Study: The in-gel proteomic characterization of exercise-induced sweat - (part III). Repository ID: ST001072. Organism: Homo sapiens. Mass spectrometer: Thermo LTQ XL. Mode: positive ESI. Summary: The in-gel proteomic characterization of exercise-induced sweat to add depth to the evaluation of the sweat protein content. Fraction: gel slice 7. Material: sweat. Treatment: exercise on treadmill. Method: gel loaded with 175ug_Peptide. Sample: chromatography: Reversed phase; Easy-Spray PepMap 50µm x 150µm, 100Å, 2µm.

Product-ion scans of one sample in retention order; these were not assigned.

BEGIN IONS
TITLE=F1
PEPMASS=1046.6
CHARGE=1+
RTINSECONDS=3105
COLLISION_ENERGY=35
1027.7 999
1028.6 833
1029.7 285
1001.6 242
1009.7 224
1025.9 217
1015.4 212
1010.7 173
932.3 165
975.5 165
986.2 136
1002.6 131
977.7 125
909.9 98
960.0 97
949.9 95
983.2 92
572.3 84
END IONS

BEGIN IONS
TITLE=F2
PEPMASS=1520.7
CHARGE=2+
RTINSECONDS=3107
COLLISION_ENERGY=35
1483.9 999
1818.3 992
1644.6 976
1574.7 956
1318.7 808
1824.7 803
1707.5 742
1304.0 708
1502.1 684
1670.4 620
1492.8 598
1636.6 577
1331.4 541
1467.1 519
1480.3 484
1853.4 459
1855.3 457
1122.6 366
END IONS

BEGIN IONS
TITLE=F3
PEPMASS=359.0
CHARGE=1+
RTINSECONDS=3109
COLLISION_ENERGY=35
341.0 999
340.1 256
342.1 122
318.0 78
323.3 75
315.0 71
331.1 69
327.0 52
212.1 52
287.0 46
358.9 45
313.0 39
270.1 39
245.2 35
227.1 35
316.9 34
269.1 30
316.0 29
END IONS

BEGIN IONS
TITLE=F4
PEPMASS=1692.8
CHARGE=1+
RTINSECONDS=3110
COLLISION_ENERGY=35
1204.2 999
1630.3 991
1663.1 870
1637.8 712
1674.9 661
1662.2 657
1208.8 633
1671.0 553
1650.7 516
1666.6 466
1640.6 465
1204.8 419
1671.8 382
1303.2 348
1110.8 331
1084.1 329
1386.8 322
1538.6 314
END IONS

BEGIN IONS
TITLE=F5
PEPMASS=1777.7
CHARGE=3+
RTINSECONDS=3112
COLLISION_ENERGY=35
1711.9 999
1989.9 891
1866.1 544
1848.9 535
1888.6 520
1863.6 473
1747.9 469
1894.0 386
1874.6 379
1990.7 336
1710.9 333
1721.2 332
1951.8 296
1909.8 283
1796.7 282
1879.0 267
1911.5 206
1864.4 190
END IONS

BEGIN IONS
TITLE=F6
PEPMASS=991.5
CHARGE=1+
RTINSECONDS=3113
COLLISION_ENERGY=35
973.3 999
974.4 646
963.5 576
878.6 497
892.4 261
946.2 177
860.5 176
955.0 165
876.9 146
972.5 107
945.0 107
956.8 103
664.2 93
805.5 89
818.4 80
692.5 80
877.6 73
551.3 68
END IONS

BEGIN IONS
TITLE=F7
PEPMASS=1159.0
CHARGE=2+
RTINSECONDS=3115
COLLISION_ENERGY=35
1423.2 999
1140.9 969
1126.2 858
1145.6 809
1121.5 791
1096.6 769
1197.8 719
1115.0 657
959.5 618
1437.9 597
1720.9 592
858.3 577
1135.8 571
1112.5 570
1115.7 545
1078.5 521
1309.8 508
755.7 480
END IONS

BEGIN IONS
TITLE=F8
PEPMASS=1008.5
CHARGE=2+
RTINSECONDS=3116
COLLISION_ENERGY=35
951.2 999
989.9 881
971.6 857
1045.6 766
836.6 761
932.5 671
845.4 578
990.8 537
991.9 490
969.7 385
1201.6 371
951.9 363
758.6 359
1171.8 343
1314.9 342
976.9 273
894.5 235
1084.9 233
END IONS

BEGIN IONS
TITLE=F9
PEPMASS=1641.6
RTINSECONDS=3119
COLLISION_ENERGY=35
1593.0 999
1606.3 712
1613.0 624
1594.4 522
1463.7 321
1524.5 314
1623.8 309
1582.1 260
1625.8 253
1595.8 241
465.2 212
1620.9 206
1604.6 200
1321.5 198
913.7 198
1523.6 197
1522.6 191
1437.5 187
END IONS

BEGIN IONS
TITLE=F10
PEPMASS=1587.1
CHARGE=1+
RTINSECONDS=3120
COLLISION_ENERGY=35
1530.1 999
1549.6 870
1541.9 739
1519.9 597
1568.8 581
1210.1 497
1272.7 337
1117.2 242
1499.0 235
1422.2 157
1429.3 138
1437.4 110
1551.7 108
1559.7 103
972.9 98
1201.8 97
978.9 88
1009.8 87
END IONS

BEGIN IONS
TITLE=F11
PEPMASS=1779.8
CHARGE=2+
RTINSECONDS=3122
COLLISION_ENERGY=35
1903.5 999
1997.6 617
1973.4 514
1960.9 503
1999.3 391
1993.2 384
1712.2 301
1944.2 296
1934.1 260
1922.0 256
1963.8 256
1761.0 229
1754.3 224
1837.6 207
1954.6 189
1645.6 159
1343.5 148
1274.6 134
END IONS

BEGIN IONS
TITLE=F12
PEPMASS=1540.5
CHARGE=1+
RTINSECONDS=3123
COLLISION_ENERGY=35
1514.4 999
1502.0 528
1507.2 477
1503.2 470
1517.5 390
1204.4 367
1516.0 337
1521.9 330
1150.9 237
1495.9 231
1210.0 220
1499.8 205
958.2 193
1449.4 189
1161.5 172
1042.1 171
1205.4 160
1370.2 152
END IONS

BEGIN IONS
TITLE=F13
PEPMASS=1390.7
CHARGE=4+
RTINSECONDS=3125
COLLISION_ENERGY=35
1343.5 999
1372.3 974
1632.7 947
1562.1 816
1373.4 736
1480.5 712
1371.4 630
1437.3 615
1312.3 605
1719.6 582
1202.5 568
1595.7 537
1374.9 529
1358.0 521
1282.4 498
1367.6 455
1353.1 427
1588.3 408
END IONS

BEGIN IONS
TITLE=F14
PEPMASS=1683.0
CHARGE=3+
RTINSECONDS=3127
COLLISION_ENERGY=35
1642.1 999
1776.4 442
1931.5 253
1773.6 238
1990.0 234
1638.3 141
1963.3 131
1643.4 123
1845.3 121
1885.3 112
1323.8 88
1831.9 86
1361.8 85
739.4 84
1449.9 81
1322.5 79
1836.0 71
1644.8 71
END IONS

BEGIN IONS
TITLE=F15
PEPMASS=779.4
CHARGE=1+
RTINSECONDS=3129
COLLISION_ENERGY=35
762.5 999
760.8 892
761.5 695
666.2 504
751.3 389
664.3 383
665.0 358
551.3 338
744.3 316
437.3 222
480.2 219
734.6 208
647.5 175
758.6 164
743.1 157
759.6 134
627.5 120
719.7 119
END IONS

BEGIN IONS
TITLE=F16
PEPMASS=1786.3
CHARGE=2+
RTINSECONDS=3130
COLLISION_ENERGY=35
1762.4 999
1979.7 890
1760.2 706
1900.8 533
1763.5 470
1719.5 467
1910.8 424
1938.1 414
1943.8 401
1880.7 383
1962.3 300
1751.9 299
1942.7 285
1765.0 268
1604.4 255
1999.2 235
1972.8 234
1018.8 221
END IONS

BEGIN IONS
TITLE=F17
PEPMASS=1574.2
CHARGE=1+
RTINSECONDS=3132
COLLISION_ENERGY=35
1554.0 999
1537.0 836
1503.3 730
1399.3 504
1440.1 374
1550.5 368
1446.2 321
1204.3 299
1415.4 245
1555.4 239
1052.0 232
1538.3 230
1257.8 188
875.9 185
670.7 158
1445.3 158
1156.8 155
1525.9 151
END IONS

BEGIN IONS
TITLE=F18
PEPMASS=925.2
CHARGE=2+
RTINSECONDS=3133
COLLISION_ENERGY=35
906.6 999
907.4 433
904.9 307
811.0 301
865.4 204
889.1 182
887.6 170
861.4 162
879.1 152
788.9 149
810.2 130
862.3 130
880.9 126
739.9 121
880.2 117
809.3 116
828.1 112
705.8 110
END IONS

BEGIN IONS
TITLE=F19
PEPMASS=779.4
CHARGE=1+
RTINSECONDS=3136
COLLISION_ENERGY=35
761.2 999
762.5 702
751.6 284
664.5 267
551.3 250
743.1 242
666.4 231
744.4 222
759.1 164
480.3 163
760.2 123
741.0 122
647.4 119
665.5 118
734.2 114
642.7 107
719.8 95
685.0 84
END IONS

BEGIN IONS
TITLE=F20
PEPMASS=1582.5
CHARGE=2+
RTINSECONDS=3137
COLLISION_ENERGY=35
1857.5 999
1533.6 922
1528.2 882
1746.1 823
1208.7 814
1727.5 765
1659.8 744
1558.2 657
1721.3 632
1755.7 630
1763.6 577
1697.2 539
1865.7 536
1750.8 526
1720.0 525
1705.1 512
1624.3 497
1777.2 495
END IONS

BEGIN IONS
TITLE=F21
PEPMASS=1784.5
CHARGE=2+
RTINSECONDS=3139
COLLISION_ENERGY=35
1867.6 999
1853.4 910
1758.3 801
1899.2 700
1911.0 662
1970.0 651
1762.9 620
1951.5 610
1827.9 607
1760.1 598
1738.3 512
1861.8 506
1991.7 483
1954.1 426
1894.8 404
1743.5 386
1872.0 372
1747.6 357
END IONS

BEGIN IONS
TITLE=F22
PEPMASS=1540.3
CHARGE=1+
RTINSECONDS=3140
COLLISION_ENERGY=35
1521.3 999
1522.5 611
1515.2 334
1467.8 302
1358.4 210
1506.1 193
1444.2 191
1018.1 184
1205.1 177
1523.9 177
1502.9 168
1308.5 150
1266.3 148
1328.7 135
1512.7 133
1505.3 130
1452.2 130
1426.9 118
END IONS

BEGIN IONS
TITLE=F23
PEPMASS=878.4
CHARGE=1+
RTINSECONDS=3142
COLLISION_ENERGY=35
860.4 999
861.5 802
850.5 558
765.4 481
843.4 226
833.5 183
859.5 178
763.7 176
842.0 170
779.4 158
834.6 150
764.6 141
551.2 129
761.5 122
831.5 109
858.2 103
747.5 93
832.5 77
END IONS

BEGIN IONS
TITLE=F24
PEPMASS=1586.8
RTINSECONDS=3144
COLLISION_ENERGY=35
1565.3 999
1534.9 780
1528.1 674
1509.2 552
1502.3 468
1555.8 417
1564.2 380
1367.3 265
1556.8 258
END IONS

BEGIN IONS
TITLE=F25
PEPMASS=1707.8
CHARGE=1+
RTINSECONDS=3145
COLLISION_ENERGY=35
1549.2 999
1592.3 834
1439.6 689
1660.3 534
1371.5 452
1017.7 445
1665.5 406
1548.2 396
1481.9 374
730.2 330
1626.2 329
984.4 290
1488.4 285
1239.5 272
1664.2 252
1064.7 239
1688.8 222
1039.8 213
END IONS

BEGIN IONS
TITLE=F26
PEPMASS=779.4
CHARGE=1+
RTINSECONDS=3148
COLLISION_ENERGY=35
761.2 999
762.4 455
664.3 329
666.4 234
760.3 179
734.3 164
751.3 154
551.3 154
480.3 124
742.7 116
759.2 88
744.3 87
665.1 86
647.5 75
437.0 73
514.3 73
642.8 72
719.7 68
END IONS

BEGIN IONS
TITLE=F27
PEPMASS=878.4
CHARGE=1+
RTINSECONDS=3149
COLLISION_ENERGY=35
860.4 999
861.5 742
765.4 458
850.4 440
859.4 308
843.3 228
833.6 175
842.1 156
764.4 153
761.4 147
779.4 142
832.1 131
664.5 126
763.5 122
551.3 108
832.9 94
746.0 91
666.4 89
END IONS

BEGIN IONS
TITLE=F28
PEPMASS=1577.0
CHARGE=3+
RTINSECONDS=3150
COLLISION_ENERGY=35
1641.9 999
1538.6 951
1631.8 756
1510.0 742
1829.3 708
1754.6 705
1934.0 656
1693.9 647
1742.7 635
1689.3 598
1656.0 574
1550.2 573
1308.2 542
1645.6 532
1554.9 468
1796.3 459
1864.0 458
1660.0 445
END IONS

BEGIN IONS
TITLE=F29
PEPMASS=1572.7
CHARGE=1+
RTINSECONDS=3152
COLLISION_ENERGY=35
1548.0 999
1524.6 634
1378.7 612
1538.4 390
1542.3 361
1507.6 291
1554.5 239
1518.3 238
1231.7 207
1256.9 199
1467.1 189
1383.1 175
1553.8 157
1501.4 145
1508.2 139
1109.6 135
1246.7 123
875.5 123
END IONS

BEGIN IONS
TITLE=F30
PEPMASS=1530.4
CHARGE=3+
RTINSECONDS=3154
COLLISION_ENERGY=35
1670.4 999
1511.1 952
1513.1 894
1731.8 684
1746.3 673
1936.4 659
1666.9 653
1717.2 614
1785.8 588
1485.5 425
1976.7 424
1483.8 353
1684.2 302
1273.4 298
1812.6 280
1511.7 269
1650.9 265
1205.0 253
END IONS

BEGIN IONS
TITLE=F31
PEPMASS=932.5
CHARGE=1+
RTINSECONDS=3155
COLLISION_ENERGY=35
914.6 999
913.8 792
915.7 456
896.0 414
902.4 294
817.8 284
888.8 187
867.7 175
795.9 154
911.9 151
903.3 143
888.0 142
870.3 135
741.4 129
885.7 127
894.0 119
836.0 101
871.9 99
END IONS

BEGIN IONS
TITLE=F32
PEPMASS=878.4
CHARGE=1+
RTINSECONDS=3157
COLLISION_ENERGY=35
860.4 999
861.4 860
850.6 612
765.5 465
859.6 321
763.6 187
833.5 183
843.3 172
748.4 140
761.4 123
858.1 100
832.2 97
749.5 95
779.3 92
842.1 83
551.3 80
741.6 77
834.4 75
END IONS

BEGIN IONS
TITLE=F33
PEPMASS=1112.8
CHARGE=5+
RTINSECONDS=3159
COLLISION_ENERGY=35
1225.0 999
1053.3 537
959.1 509
1196.1 498
1094.4 476
1201.7 411
1253.0 405
1437.9 384
1281.8 366
951.4 364
1171.7 337
1253.7 335
1167.6 335
1343.6 334
1197.0 304
1220.3 297
953.3 290
998.4 268
END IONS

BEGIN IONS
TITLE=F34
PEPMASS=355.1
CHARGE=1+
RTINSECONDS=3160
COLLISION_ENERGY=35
267.1 999
337.1 519
284.9 133
336.3 118
313.9 103
311.0 93
338.1 84
260.9 56
354.8 54
327.2 51
309.2 49
339.1 47
335.1 44
290.9 41
318.7 40
269.1 39
295.1 30
299.1 29
END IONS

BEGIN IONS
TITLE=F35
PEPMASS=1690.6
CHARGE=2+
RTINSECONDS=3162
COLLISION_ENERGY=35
1668.4 999
1852.7 839
1204.3 798
1855.4 578
1662.6 500
1848.9 480
1841.8 477
1669.9 457
1854.5 425
1780.2 403
1879.0 364
1656.7 346
1864.0 343
1807.5 333
1649.8 320
1868.5 300
1810.3 292
1898.2 288
END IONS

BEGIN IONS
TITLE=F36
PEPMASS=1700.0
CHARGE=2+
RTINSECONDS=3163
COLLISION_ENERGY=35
1680.5 999
1638.4 915
1774.1 885
1803.2 746
1834.7 614
1600.2 553
1777.9 525
1667.5 461
1678.3 444
1929.5 440
1676.3 437
1873.3 424
1774.9 395
1876.1 383
1952.3 380
894.3 323
1771.2 309
1754.7 282
END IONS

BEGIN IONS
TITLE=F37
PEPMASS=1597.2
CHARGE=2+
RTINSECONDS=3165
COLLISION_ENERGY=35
1773.6 999
1716.0 719
1931.6 681
1982.3 641
1754.5 573
1082.5 553
1875.8 530
1650.4 505
1786.4 487
1214.8 406
1734.4 383
1523.7 355
1872.8 343
1686.6 328
1459.7 302
1579.8 290
1544.5 285
1535.6 224
END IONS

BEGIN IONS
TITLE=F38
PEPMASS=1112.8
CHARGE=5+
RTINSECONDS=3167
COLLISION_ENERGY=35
1225.0 999
958.9 577
1053.5 529
1253.5 486
1438.8 461
1196.2 449
1251.5 374
1171.4 368
1282.1 359
1437.8 312
1344.0 301
959.7 299
836.6 291
1338.3 280
1202.1 275
1045.6 249
1095.3 243
1184.8 238
END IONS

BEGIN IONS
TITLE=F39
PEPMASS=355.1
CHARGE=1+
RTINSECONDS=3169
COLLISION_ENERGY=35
267.0 999
337.0 454
336.3 120
284.9 95
354.9 66
311.0 64
339.1 63
327.0 54
338.1 48
260.9 40
319.1 38
314.1 33
291.0 32
309.0 31
295.2 30
229.0 29
325.0 29
283.1 26
END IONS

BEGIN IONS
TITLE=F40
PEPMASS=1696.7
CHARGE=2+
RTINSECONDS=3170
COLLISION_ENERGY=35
1859.9 999
1901.4 973
1805.4 900
1899.9 687
1675.3 614
1839.2 564
1777.2 550
1654.1 535
1872.1 518
1859.2 466
1679.3 465
1655.3 461
1652.5 457
1861.5 446
1808.9 441
1712.1 440
1822.0 430
1849.1 423
END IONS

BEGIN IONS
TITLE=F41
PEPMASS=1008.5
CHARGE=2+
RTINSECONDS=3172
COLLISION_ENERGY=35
989.8 999
951.4 604
1045.7 493
990.7 471
971.8 450
836.7 360
991.5 353
1201.7 315
932.6 299
894.3 275
1084.7 208
845.5 201
1046.8 197
1315.0 170
780.2 164
871.8 157
1202.8 154
954.8 148
END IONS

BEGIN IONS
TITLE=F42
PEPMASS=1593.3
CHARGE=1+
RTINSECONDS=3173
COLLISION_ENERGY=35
1535.9 999
1563.0 802
1545.4 741
1549.4 423
1275.1 369
1039.1 336
1177.6 316
1063.0 292
1561.2 253
578.3 224
1556.8 199
1566.5 184
951.2 179
1574.3 172
1113.8 170
1554.7 162
1557.8 156
1422.5 123
END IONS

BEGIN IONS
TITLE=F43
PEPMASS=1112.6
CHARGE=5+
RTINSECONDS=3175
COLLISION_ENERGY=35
1225.4 999
1196.3 931
1053.1 835
1281.8 717
1201.9 653
1171.4 638
1224.5 613
1343.6 522
1095.0 460
1438.5 432
958.7 425
1053.8 406
1437.7 391
959.5 388
932.4 385
1201.1 355
1253.1 353
1332.2 339
END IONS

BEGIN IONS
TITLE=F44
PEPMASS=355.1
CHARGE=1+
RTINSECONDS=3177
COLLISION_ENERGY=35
267.1 999
337.1 293
336.4 207
285.1 85
339.1 60
311.0 56
314.0 45
335.0 44
354.9 42
319.1 40
338.0 36
327.2 30
291.1 29
309.3 27
326.2 26
297.2 25
261.0 23
284.5 22
END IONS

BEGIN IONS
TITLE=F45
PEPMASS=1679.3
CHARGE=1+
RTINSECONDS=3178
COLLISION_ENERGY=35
1600.7 999
1634.7 363
1426.4 306
1660.9 279
1214.6 200
856.6 159
1451.8 146
797.4 92
1270.2 69
END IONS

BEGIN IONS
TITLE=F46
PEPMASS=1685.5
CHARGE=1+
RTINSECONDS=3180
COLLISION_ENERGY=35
1660.0 999
1610.7 979
1461.6 870
1454.8 695
1350.9 651
1151.5 567
1041.4 566
1289.1 440
1020.7 436
1409.7 421
1537.5 408
1527.2 390
1660.7 372
1514.7 344
1205.1 329
777.7 318
1562.4 306
1441.0 284
END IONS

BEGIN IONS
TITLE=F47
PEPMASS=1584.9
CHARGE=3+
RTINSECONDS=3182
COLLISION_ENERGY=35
1731.1 999
1706.8 932
1757.0 810
1719.4 691
1729.9 657
1632.0 648
1661.8 591
1763.3 590
1689.5 576
1800.9 573
1909.7 534
1659.2 511
1690.4 490
1718.2 443
1744.3 431
1754.7 412
1688.9 410
1559.5 406
END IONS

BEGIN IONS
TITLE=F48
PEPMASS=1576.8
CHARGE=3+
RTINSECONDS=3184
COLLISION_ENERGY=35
1677.5 999
1687.4 875
1533.5 848
1733.5 717
1558.0 647
1250.9 559
1680.9 536
1514.0 523
1777.5 520
1933.3 508
1989.5 417
1181.5 341
1558.8 327
1668.9 317
1411.9 287
1053.8 270
1821.0 265
1915.3 261
END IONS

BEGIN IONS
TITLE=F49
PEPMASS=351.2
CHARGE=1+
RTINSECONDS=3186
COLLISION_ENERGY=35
333.0 999
265.1 161
314.9 74
307.1 72
323.1 69
309.9 68
331.0 65
292.9 58
271.2 56
305.2 51
257.0 48
351.0 45
334.0 43
223.1 41
277.3 35
309.3 33
251.1 31
291.3 30
END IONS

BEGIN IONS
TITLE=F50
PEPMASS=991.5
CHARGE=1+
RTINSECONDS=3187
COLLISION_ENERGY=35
973.0 999
878.5 613
973.8 488
974.6 355
963.5 353
946.8 264
931.7 184
955.0 167
971.1 164
876.7 150
933.0 138
551.1 126
860.6 115
892.5 112
805.5 110
969.4 98
911.3 96
946.0 88
END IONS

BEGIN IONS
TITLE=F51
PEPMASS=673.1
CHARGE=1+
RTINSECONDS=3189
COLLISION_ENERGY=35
655.2 999
654.4 446
653.0 148
636.3 128
559.0 125
578.7 116
637.0 116
609.2 102
628.2 102
613.0 94
629.1 89
614.0 86
626.8 77
537.0 77
567.0 65
611.3 59
634.9 57
585.1 55
END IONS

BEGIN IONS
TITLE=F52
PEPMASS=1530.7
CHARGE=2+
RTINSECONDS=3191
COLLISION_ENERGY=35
1498.5 999
1833.5 786
1724.8 669
1204.2 635
1726.2 549
1858.8 527
1130.2 491
1502.7 426
1704.2 423
1663.1 397
1512.9 396
1643.5 354
1394.6 290
1205.7 289
1508.1 288
1326.4 280
1484.2 275
1262.7 273
END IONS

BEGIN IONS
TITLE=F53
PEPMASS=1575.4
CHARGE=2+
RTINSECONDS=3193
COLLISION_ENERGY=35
1830.8 999
1878.8 853
1771.5 836
1520.7 734
1021.9 688
1748.7 685
1798.8 659
1656.2 600
1530.4 561
1925.4 540
1667.1 536
1669.5 452
1742.8 411
1516.2 409
1429.0 365
1511.1 360
1269.4 344
890.3 299
END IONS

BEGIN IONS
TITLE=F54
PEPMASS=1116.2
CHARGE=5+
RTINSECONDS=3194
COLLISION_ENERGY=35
1097.4 999
1343.5 737
1099.5 688
1228.5 549
1103.1 437
1100.3 415
1385.5 410
1098.4 407
1175.6 400
932.8 334
963.9 310
1077.8 301
1257.5 288
1056.6 288
1285.8 285
1016.9 283
1256.5 281
1213.2 276
END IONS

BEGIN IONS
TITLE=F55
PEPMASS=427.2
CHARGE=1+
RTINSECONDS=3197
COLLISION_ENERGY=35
409.1 999
408.4 349
407.0 167
391.1 155
410.0 139
383.1 129
385.9 124
333.0 95
398.8 91
298.9 82
369.0 75
363.1 73
371.1 66
353.1 64
367.1 62
384.1 57
368.0 55
390.0 55
END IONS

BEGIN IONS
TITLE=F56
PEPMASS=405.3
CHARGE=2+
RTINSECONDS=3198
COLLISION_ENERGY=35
387.0 999
388.0 138
369.1 106
389.1 77
385.0 70
361.1 55
363.9 54
311.0 53
376.7 45
347.1 31
346.2 30
345.1 30
359.1 29
351.4 29
360.3 28
312.0 25
366.9 24
363.0 23
END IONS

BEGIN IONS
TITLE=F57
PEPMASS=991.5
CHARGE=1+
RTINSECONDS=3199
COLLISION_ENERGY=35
973.6 999
878.4 750
972.9 723
974.6 646
877.0 414
963.7 371
955.0 326
805.6 245
971.4 200
956.7 192
918.6 151
945.5 151
931.9 150
954.0 147
946.6 146
952.7 139
944.7 138
947.6 127
END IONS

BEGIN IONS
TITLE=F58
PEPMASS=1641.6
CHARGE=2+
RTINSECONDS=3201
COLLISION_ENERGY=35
1938.1 999
1803.9 958
1688.0 881
1604.0 766
1725.2 540
1624.1 498
1790.7 468
1798.8 436
1585.6 380
1789.8 286
1617.6 256
1819.7 244
1527.6 231
1590.9 208
1798.1 188
1616.4 178
1587.0 159
1771.1 149
END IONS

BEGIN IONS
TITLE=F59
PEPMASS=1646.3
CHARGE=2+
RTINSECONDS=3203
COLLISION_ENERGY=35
1618.0 999
1910.5 811
1624.8 791
1891.4 597
1780.7 570
1713.3 526
1575.6 428
1064.6 397
1565.8 396
1609.6 381
907.3 365
1208.0 358
575.6 311
1356.5 261
1627.6 232
1130.9 184
1839.1 176
733.4 128
END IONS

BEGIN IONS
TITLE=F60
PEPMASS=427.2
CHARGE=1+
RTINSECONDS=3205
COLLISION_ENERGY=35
409.1 999
408.4 303
407.0 115
383.2 104
333.1 102
426.9 95
382.4 94
391.2 83
381.2 82
380.5 78
398.8 70
410.1 66
385.9 63
371.3 59
367.1 54
353.2 51
267.2 50
368.1 48
END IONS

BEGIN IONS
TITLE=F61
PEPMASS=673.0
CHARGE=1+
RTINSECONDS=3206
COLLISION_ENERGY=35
655.1 999
654.4 336
637.0 156
629.0 105
611.1 99
653.0 84
634.9 74
559.1 73
579.0 72
613.3 70
645.4 61
609.1 54
656.2 54
614.2 49
663.6 48
628.1 46
558.3 45
636.0 44
END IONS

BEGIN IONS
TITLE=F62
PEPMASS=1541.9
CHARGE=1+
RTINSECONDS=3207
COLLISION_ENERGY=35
1502.7 999
1503.8 792
1075.6 445
1506.3 444
1523.8 380
1521.7 355
1415.7 353
1497.2 329
1069.8 270
1334.5 256
1297.7 226
1348.0 223
1412.0 217
1514.8 213
1495.2 203
1260.8 199
1504.5 198
1224.9 196
END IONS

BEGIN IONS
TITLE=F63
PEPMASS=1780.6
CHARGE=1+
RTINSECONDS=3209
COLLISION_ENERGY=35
1759.7 999
1725.7 793
1731.6 564
1685.9 403
1734.7 375
1706.1 339
1753.2 318
1643.1 229
1706.9 228
1208.8 219
1757.6 214
1554.9 187
1651.3 186
1324.6 151
1524.2 141
1578.9 112
1334.9 112
1744.5 106
END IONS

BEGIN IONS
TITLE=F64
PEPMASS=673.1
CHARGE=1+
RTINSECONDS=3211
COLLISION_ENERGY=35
655.1 999
654.3 301
559.1 161
637.1 145
629.2 96
653.1 91
611.1 81
579.1 68
628.2 67
635.7 60
536.9 59
567.0 57
626.5 46
613.5 46
585.3 41
656.0 37
599.2 36
645.2 35
END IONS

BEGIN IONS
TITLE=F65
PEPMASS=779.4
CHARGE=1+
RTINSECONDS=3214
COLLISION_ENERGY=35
761.2 999
762.3 717
664.7 395
751.4 269
760.6 263
743.0 262
758.9 223
551.2 161
733.1 156
666.5 148
647.5 108
480.3 96
665.7 95
719.6 93
735.1 89
693.2 86
684.8 76
409.2 72
END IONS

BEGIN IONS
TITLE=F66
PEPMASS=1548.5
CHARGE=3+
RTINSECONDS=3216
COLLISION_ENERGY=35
1700.8 999
1767.7 881
1701.6 876
1772.1 785
1831.0 707
1616.8 648
1740.5 526
1614.1 493
1675.4 484
1447.7 439
1390.2 436
1501.9 436
1500.2 427
1521.6 402
1602.8 351
1191.2 306
1592.7 279
1532.8 267
END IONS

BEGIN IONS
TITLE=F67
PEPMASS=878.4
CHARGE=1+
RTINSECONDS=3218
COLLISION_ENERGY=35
860.8 999
850.3 694
861.6 648
859.9 608
765.5 418
763.7 264
841.9 244
843.2 218
779.4 205
764.7 173
833.8 170
818.7 169
831.9 163
833.0 136
748.5 135
551.3 133
743.5 132
650.3 131
END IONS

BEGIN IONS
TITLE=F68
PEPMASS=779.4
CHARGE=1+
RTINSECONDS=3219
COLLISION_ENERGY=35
761.4 999
760.8 843
762.5 807
751.4 485
664.4 457
666.4 345
665.2 313
743.2 299
551.4 277
733.0 239
758.8 228
734.3 208
744.2 197
480.3 195
642.9 183
647.5 183
735.2 170
534.4 149
END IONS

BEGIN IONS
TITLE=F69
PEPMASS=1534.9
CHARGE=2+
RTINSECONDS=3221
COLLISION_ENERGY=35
1955.4 999
1607.9 986
1864.3 983
1648.9 956
1497.4 816
1763.0 717
1603.6 564
1667.9 555
1852.6 529
1635.2 500
1805.3 498
1601.8 490
1873.3 472
1992.0 458
1848.0 445
1627.1 412
1775.7 390
1968.5 383
END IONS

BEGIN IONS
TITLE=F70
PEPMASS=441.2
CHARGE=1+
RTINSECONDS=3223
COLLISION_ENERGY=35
423.0 999
422.2 138
397.0 127
405.2 112
423.9 111
347.0 94
267.1 93
400.0 89
385.3 82
421.0 81
413.2 79
211.1 79
403.3 78
394.9 65
441.0 62
381.9 62
383.0 58
197.0 50
END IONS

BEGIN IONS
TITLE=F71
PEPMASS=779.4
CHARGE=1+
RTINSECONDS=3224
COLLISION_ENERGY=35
761.2 999
762.3 588
664.5 359
760.3 277
751.4 252
666.4 233
743.0 199
758.7 191
551.1 185
734.4 169
480.4 155
744.2 134
534.3 126
733.1 115
643.1 111
684.8 96
735.3 84
647.3 82
END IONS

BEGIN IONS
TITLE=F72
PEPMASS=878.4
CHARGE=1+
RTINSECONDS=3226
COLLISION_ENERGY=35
861.5 999
860.5 959
765.4 598
859.8 494
850.5 418
763.8 338
841.9 251
551.2 215
831.7 193
843.6 185
779.5 181
818.9 177
857.9 176
849.9 136
664.5 135
692.5 130
859.0 127
833.4 118
END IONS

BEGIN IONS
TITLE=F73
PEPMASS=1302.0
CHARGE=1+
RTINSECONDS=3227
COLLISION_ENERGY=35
1278.9 999
1264.2 837
1258.2 640
1280.3 586
1008.8 538
1245.2 508
1240.7 456
1283.4 391
1265.3 362
1233.2 359
1286.2 333
1169.1 312
1266.2 288
1051.4 286
1142.2 262
1053.9 261
1273.3 252
854.8 249
END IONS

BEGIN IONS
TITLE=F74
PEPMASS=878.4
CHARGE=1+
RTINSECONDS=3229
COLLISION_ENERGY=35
860.5 999
861.6 869
859.7 709
850.3 657
765.5 386
842.0 257
763.7 208
741.6 204
833.7 169
761.3 158
779.4 143
843.3 134
764.9 133
692.6 116
551.4 110
831.5 103
651.0 92
816.1 85
END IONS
